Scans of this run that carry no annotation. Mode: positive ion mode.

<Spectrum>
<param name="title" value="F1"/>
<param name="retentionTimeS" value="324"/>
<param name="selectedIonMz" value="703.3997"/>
<mzs>441.359 635.339 643.415 215.178 636.328 439.361 391.249 135.114 374.160 168.967 477.115 357.124 440.351 389.226 325.038 189.158 251.178 119.092 159.031 381.273 127.113 163.148</mzs>
<intensities>100.0 96.7 84.2 76.3 69.1 64.4 61.8 55.9 46.7 45.4 45.4 44.7 44.7 44.1 43.4 42.8 42.8 41.4 41.4 41.4 40.8 40.8</intensities>
</Spectrum>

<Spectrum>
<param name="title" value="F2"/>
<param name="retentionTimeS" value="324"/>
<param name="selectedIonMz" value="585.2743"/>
<mzs>524.281 523.270 184.073 104.110 137.059 405.247 527.329 191.177 569.350 159.119 525.309 515.364 285.140 570.361 323.666 205.159 107.085 202.168 407.348 109.066 189.090 181.092</mzs>
<intensities>100.0 81.4 78.1 64.9 64.2 64.2 61.6 60.9 60.9 58.3 57.6 54.3 48.3 48.3 47.7 47.0 45.7 45.7 45.7 45.0 45.0 44.4</intensities>
</Spectrum>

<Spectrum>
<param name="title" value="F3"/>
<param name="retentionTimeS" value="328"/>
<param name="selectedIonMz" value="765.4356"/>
<mzs>423.361 405.352 193.158 163.059 145.049 441.369 424.365 175.149 109.101 406.355 231.210 257.224 135.115 127.038 229.192 187.148 325.295 191.176 163.148 133.100 442.374 149.091</mzs>
<intensities>100.0 53.0 44.4 42.2 34.7 34.1 27.1 26.2 23.6 22.6 20.3 18.1 17.1 15.2 13.9 13.6 13.6 12.9 12.4 12.2 12.1 11.9</intensities>
</Spectrum>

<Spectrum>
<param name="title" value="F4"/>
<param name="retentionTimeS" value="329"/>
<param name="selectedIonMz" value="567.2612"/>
<mzs>507.270 508.276 447.249 183.039 141.029 463.245 145.100 464.248 171.080 390.035 131.045 172.084 541.260 251.004 432.028 509.280 525.287 275.041 143.085 486.197 510.301 257.121</mzs>
<intensities>100.0 25.0 19.4 18.8 17.4 14.5 12.5 11.6 11.3 11.1 10.3 10.2 9.4 9.3 9.2 9.1 8.9 8.6 8.5 8.4 8.4 8.3</intensities>
</Spectrum>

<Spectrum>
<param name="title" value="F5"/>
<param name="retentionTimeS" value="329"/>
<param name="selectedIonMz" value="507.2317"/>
<mzs>184.072 233.132 380.158 451.189 301.153 397.312 131.000 187.152 192.106 277.094 346.201 115.072 123.080 253.117 95.045 109.070 159.121 428.033 181.070 233.081 427.148 112.079</mzs>
<intensities>100.0 47.3 46.7 45.1 39.7 37.5 37.0 37.0 36.4 36.4 35.9 35.3 34.8 34.8 34.2 33.7 33.7 33.7 33.1 33.1 33.1 32.6</intensities>
</Spectrum>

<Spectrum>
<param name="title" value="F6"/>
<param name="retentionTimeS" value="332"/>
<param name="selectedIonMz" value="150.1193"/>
<mzs>135.105 134.097 120.080 107.074 136.107 121.084 95.075 127.060 109.087 119.073 104.055 118.063 134.136 91.058 138.095 136.966 106.061 55.918 93.069 94.064 122.067 134.975</mzs>
<intensities>100.0 61.1 25.0 11.0 10.5 9.6 6.8 4.3 4.2 3.9 3.6 3.6 3.4 3.3 3.2 3.1 3.1 2.9 2.8 2.7 2.2 2.1</intensities>
</Spectrum>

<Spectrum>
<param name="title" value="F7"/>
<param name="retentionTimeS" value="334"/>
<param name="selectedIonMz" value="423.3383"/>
<mzs>229.193 109.101 135.116 175.147 147.117 119.087 123.115 231.212 173.132 187.149 121.102 405.354 137.098 122.103 177.158 107.087 199.156 203.176 149.134 157.101 133.100 163.146</mzs>
<intensities>100.0 80.0 77.5 61.5 55.0 52.9 50.4 50.0 49.6 47.5 46.1 45.4 41.4 40.0 37.2 36.1 35.7 35.4 35.0 34.3 31.8 31.4</intensities>
</Spectrum>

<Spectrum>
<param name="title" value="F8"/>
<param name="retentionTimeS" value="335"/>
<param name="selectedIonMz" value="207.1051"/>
<mzs>191.084 178.076 165.070 192.091 179.083 152.061 166.078 115.057 128.063 177.069 168.105 149.053 149.080 91.054 107.078 151.055 194.105 205.079 132.996 117.066 145.100 129.073</mzs>
<intensities>100.0 91.6 72.0 62.3 51.0 28.4 24.9 21.9 21.7 17.7 16.8 15.1 14.0 13.8 13.8 13.5 13.0 13.0 12.8 12.6 12.4 12.1</intensities>
</Spectrum>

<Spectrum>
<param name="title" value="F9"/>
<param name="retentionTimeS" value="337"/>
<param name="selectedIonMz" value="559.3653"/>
<mzs>184.072 557.377 499.369 189.125 175.075 337.064 420.723 183.109 232.207 386.991 177.127 186.135 211.151 353.149 137.052 313.073 405.237 556.357 190.172 225.160 425.332 239.022</mzs>
<intensities>100.0 83.2 64.4 58.4 56.4 51.0 51.0 47.6 47.0 47.0 46.3 46.3 46.3 46.3 45.6 45.6 45.6 45.0 43.6 42.9 42.9 42.3</intensities>
</Spectrum>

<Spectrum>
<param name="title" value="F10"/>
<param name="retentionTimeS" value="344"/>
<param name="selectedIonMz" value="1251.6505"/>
<mzs>637.356 638.357 699.356 639.360 694.381 537.281 406.063 345.179 555.352 700.320 607.119 289.095 665.776 319.184 408.151 442.367 572.118 585.128 468.325 878.225 912.121 471.302</mzs>
<intensities>100.0 47.4 16.8 14.3 12.2 12.1 11.1 9.9 9.9 9.9 9.8 9.6 9.6 9.3 9.1 9.0 9.0 9.0 8.8 8.5 8.0 7.8</intensities>
</Spectrum>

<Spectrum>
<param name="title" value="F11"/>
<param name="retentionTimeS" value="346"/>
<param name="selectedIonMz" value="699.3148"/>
<mzs>119.085 365.108 163.057 201.167 285.223 391.246 401.226 187.155 335.226 490.021 343.123 215.177 369.188 239.148 147.087 397.146 519.225 522.286 124.080 243.048 418.270 133.102</mzs>
<intensities>100.0 100.0 95.4 87.2 83.5 78.0 78.0 72.5 72.5 71.6 69.7 68.8 68.8 64.2 63.3 63.3 59.7 59.7 58.7 58.7 58.7 57.8</intensities>
</Spectrum>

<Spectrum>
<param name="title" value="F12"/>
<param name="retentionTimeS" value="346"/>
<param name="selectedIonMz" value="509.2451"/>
<mzs>371.217 427.281 343.225 345.238 329.210 429.301 493.329 281.263 271.169 409.268 507.268 344.225 205.122 327.229 373.238 428.276 245.152 249.004 282.256 357.243 475.345 330.207</mzs>
<intensities>100.0 95.9 83.4 73.1 58.4 54.1 44.9 33.3 25.6 22.1 21.0 20.3 18.1 17.4 17.2 16.0 15.3 12.9 12.8 12.7 12.7 12.4</intensities>
</Spectrum>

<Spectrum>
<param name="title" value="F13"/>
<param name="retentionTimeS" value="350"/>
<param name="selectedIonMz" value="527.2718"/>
<mzs>203.107 137.060 168.077 203.142 175.149 159.116 185.129 175.076 221.156 204.114 163.076 138.067 145.101 231.170 389.242 197.131 175.111 407.258 177.090 227.106 105.074 157.098</mzs>
<intensities>100.0 71.1 24.5 18.6 17.1 15.7 14.7 14.0 13.8 13.1 13.0 12.4 12.4 12.4 11.5 11.5 10.7 10.5 10.0 9.6 9.5 9.2</intensities>
</Spectrum>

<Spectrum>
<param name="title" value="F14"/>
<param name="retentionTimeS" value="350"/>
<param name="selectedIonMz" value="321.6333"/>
<mzs>137.060 98.975 158.995 163.080 133.099 140.008 139.114 229.093 203.107 161.092 128.064 186.086 232.106 285.226 111.081 199.101 241.112 131.086 191.110 251.131 193.159 203.174</mzs>
<intensities>100.0 54.1 39.9 38.5 37.1 31.1 26.5 26.5 26.1 25.8 25.4 24.7 23.7 23.7 23.0 23.0 23.0 22.6 22.6 22.6 22.3 22.3</intensities>
</Spectrum>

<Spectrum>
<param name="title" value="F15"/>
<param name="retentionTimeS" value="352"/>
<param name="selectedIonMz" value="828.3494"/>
<mzs>432.091 136.061 433.093 745.369 582.331 746.352 137.064 434.089 401.177 407.365 341.112 283.086 297.036 727.338 397.193 330.084 367.254 463.353 488.250 616.215 647.063 283.116</mzs>
<intensities>100.0 19.6 19.3 6.5 6.4 4.3 4.0 3.9 3.8 3.6 3.3 3.2 3.1 3.1 3.1 3.0 3.0 3.0 3.0 3.0 3.0 2.9</intensities>
</Spectrum>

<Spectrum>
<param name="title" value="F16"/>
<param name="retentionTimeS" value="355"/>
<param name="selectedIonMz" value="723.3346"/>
<mzs>389.228 445.345 463.357 359.219 387.216 481.368 464.357 383.220 446.352 264.999 185.040 387.180 384.220 390.231 193.159 167.031 360.223 387.287 163.149 482.358 386.196 231.220</mzs>
<intensities>100.0 96.3 52.7 42.0 41.6 29.7 29.2 29.0 25.8 23.7 19.3 18.9 18.0 17.2 16.3 15.6 14.9 13.8 12.9 12.6 11.6 11.1</intensities>
</Spectrum>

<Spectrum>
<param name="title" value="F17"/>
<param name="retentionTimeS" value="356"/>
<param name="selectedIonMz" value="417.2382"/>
<mzs>221.955 223.953 399.244 357.176 164.143 119.084 214.128 239.102 135.081 391.152 251.181 298.162 95.086 99.040 188.076 295.160 205.021 415.268 213.047 299.177 107.085 169.097</mzs>
<intensities>100.0 91.2 76.0 65.6 57.6 56.8 55.2 52.0 51.2 51.2 50.4 50.4 48.8 48.8 48.8 48.8 48.0 48.0 47.2 47.2 46.4 46.4</intensities>
</Spectrum>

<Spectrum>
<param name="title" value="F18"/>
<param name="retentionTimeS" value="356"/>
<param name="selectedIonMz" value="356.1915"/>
<mzs>341.206 232.107 163.146 131.088 341.182 195.031 121.102 143.082 339.161 166.065 262.115 191.145 161.136 259.167 117.069 135.117 109.099 304.987 213.044 150.099 145.101 175.121</mzs>
<intensities>100.0 49.6 49.4 42.7 40.6 32.1 30.2 28.5 27.7 26.5 23.8 23.3 21.7 20.8 20.2 20.2 19.2 18.8 18.7 17.9 16.1 15.4</intensities>
</Spectrum>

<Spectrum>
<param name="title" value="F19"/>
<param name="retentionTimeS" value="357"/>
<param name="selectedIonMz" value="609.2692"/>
<mzs>549.280 567.291 507.276 550.289 489.260 508.268 269.195 375.181 334.200 349.191 147.116 109.064 529.354 461.742 302.195 180.105 316.204 485.729 136.068 207.175 128.066 231.110</mzs>
<intensities>100.0 35.4 28.6 27.6 23.9 23.4 18.4 15.2 12.6 12.2 12.0 11.9 11.9 10.5 10.1 9.9 9.9 9.9 9.3 9.3 9.2 9.2</intensities>
</Spectrum>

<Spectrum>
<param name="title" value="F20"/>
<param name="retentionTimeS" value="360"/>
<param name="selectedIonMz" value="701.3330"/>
<mzs>423.360 323.165 149.133 269.230 137.134 313.252 175.151 191.176 165.131 287.237 203.180 362.242 442.367 217.197 193.155 361.233 231.214 698.506 123.118 257.237 699.403 441.380</mzs>
<intensities>100.0 82.5 66.7 62.4 61.1 56.4 51.3 46.6 45.7 44.9 44.0 42.8 42.3 41.0 40.6 40.6 39.7 38.9 35.9 35.9 35.0 33.8</intensities>
</Spectrum>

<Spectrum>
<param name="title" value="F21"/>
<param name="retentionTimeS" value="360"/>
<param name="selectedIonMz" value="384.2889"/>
<mzs>99.044 145.100 191.038 97.101 159.084 113.085 125.137 131.086 169.065 368.225 255.095 259.168 222.925 191.145 217.080 252.180 115.057 126.023 204.012 175.140 227.128 123.080</mzs>
<intensities>100.0 21.4 19.4 18.3 18.3 15.0 14.5 14.5 14.5 14.5 14.1 14.1 13.8 13.6 13.6 13.6 13.4 13.2 13.2 13.0 13.0 12.7</intensities>
</Spectrum>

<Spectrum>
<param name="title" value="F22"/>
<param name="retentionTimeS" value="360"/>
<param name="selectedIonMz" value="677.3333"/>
<mzs>263.235 359.224 337.269 391.244 245.229 383.210 347.179 121.101 187.084 608.357 149.138 335.112 494.547 165.162 97.029 304.270 546.083 152.057 393.188 675.312 296.026 352.274</mzs>
<intensities>100.0 66.4 50.6 39.8 39.0 29.3 28.2 26.3 25.9 25.9 25.5 25.5 25.5 25.1 24.7 24.7 24.7 24.3 24.3 24.3 24.0 23.6</intensities>
</Spectrum>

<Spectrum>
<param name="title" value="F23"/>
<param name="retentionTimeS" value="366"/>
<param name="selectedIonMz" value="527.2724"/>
<mzs>137.058 168.078 255.137 243.136 257.152 203.104 525.316 109.100 121.101 147.115 151.114 163.075 269.151 175.074 241.121 199.151 135.116 137.094 271.203 231.139 240.109 123.119</mzs>
<intensities>100.0 50.8 42.7 40.6 27.6 20.7 20.6 19.5 19.5 18.5 18.1 17.7 16.3 16.0 15.2 14.4 13.8 13.0 12.8 12.5 12.2 12.0</intensities>
</Spectrum>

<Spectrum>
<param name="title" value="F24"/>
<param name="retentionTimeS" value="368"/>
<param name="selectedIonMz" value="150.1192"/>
<mzs>135.105 134.096 120.080 136.107 148.112 91.054 134.065 105.067 133.849 119.067 103.049 138.088 92.060 133.090 116.108 107.076 118.063 116.063 135.922 137.019 121.086 108.068</mzs>
<intensities>100.0 57.6 17.6 12.5 7.7 5.0 4.7 4.4 4.1 3.8 3.8 3.7 3.5 3.4 3.3 3.1 3.0 2.9 2.9 2.7 2.7 2.6</intensities>
</Spectrum>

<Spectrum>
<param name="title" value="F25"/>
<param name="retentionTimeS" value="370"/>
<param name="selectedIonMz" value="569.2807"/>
<mzs>203.107 255.139 407.259 389.249 137.061 184.074 567.331 507.311 175.076 133.102 189.088 231.174 257.153 267.137 161.058 455.275 171.082 204.109 135.116 347.171 511.342 149.096</mzs>
<intensities>100.0 99.3 84.6 68.5 68.4 56.5 47.8 40.6 36.3 36.2 35.4 33.8 29.2 23.9 23.4 22.7 22.2 21.6 21.2 20.0 20.0 19.2</intensities>
</Spectrum>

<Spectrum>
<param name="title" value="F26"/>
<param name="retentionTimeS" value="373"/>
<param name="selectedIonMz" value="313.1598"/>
<mzs>98.985 129.071 293.212 157.101 145.099 144.092 119.088 294.217 105.074 179.041 241.190 155.086 166.079 133.102 175.154 185.113 142.079 161.099 289.146 165.127 173.130 237.154</mzs>
<intensities>100.0 69.1 62.4 43.8 29.3 28.7 25.9 24.7 24.4 23.5 23.1 22.8 22.8 21.9 21.3 20.7 20.1 20.1 20.1 19.4 19.1 19.1</intensities>
</Spectrum>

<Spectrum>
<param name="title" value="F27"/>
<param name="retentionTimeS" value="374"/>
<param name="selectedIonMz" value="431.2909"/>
<mzs>109.064 189.164 121.102 133.102 147.119 105.069 149.099 123.116 367.298 203.175 169.099 173.128 159.116 135.119 201.165 119.087 313.211 405.163 185.128 110.070 271.244 95.089</mzs>
<intensities>100.0 68.1 39.9 39.2 35.7 35.0 34.1 32.2 30.0 28.4 26.2 22.9 22.7 22.0 21.8 21.6 20.7 20.3 20.0 19.6 19.2 18.7</intensities>
</Spectrum>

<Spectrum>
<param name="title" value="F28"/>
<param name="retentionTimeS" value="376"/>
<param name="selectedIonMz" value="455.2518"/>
<mzs>125.097 381.195 109.101 191.101 161.132 157.101 287.202 119.085 185.133 107.085 398.331 159.116 331.163 186.151 313.144 287.181 149.094 453.259 131.086 191.024 151.112 249.057</mzs>
<intensities>100.0 90.8 74.3 72.1 69.3 67.1 66.4 64.3 64.3 62.9 62.1 60.7 58.6 57.9 53.6 52.2 48.6 47.2 46.4 45.7 44.3 44.3</intensities>
</Spectrum>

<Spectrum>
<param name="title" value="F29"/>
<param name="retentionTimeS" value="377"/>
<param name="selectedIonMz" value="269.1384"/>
<mzs>165.069 129.071 166.077 167.085 152.063 141.069 91.058 128.063 180.091 178.079 145.100 98.985 153.070 154.077 117.070 105.071 179.084 181.099 209.132 195.116 156.093 131.086</mzs>
<intensities>100.0 88.4 84.5 82.7 76.6 67.5 67.3 62.4 52.6 51.6 50.0 49.7 45.6 45.6 45.1 44.6 43.6 38.7 38.7 33.3 28.9 27.3</intensities>
</Spectrum>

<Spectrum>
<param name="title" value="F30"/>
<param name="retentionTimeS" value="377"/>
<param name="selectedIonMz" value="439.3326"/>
<mzs>135.116 107.085 121.102 147.115 173.134 157.101 159.117 133.100 149.135 145.103 437.210 215.173 185.133 131.087 119.086 187.145 143.085 257.220 364.215 105.071 123.116 333.198</mzs>
<intensities>100.0 86.5 73.3 57.8 46.6 44.0 43.8 37.6 36.8 34.2 34.2 32.4 31.9 30.8 29.8 29.8 28.5 28.0 27.0 26.4 25.4 25.4</intensities>
</Spectrum>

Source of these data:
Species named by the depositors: Scleractinia
Mass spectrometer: maXis
Preparation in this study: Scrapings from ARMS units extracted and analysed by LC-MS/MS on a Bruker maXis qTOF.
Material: ARMS unit scrapings
Setting: coral reef with pH gradient, Papua New Guinea
Method: maXis qTOF LC-MS
Data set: Papua New Guinea pH gradient ARMS
Tags: marine, coral, ARMS
MassIVE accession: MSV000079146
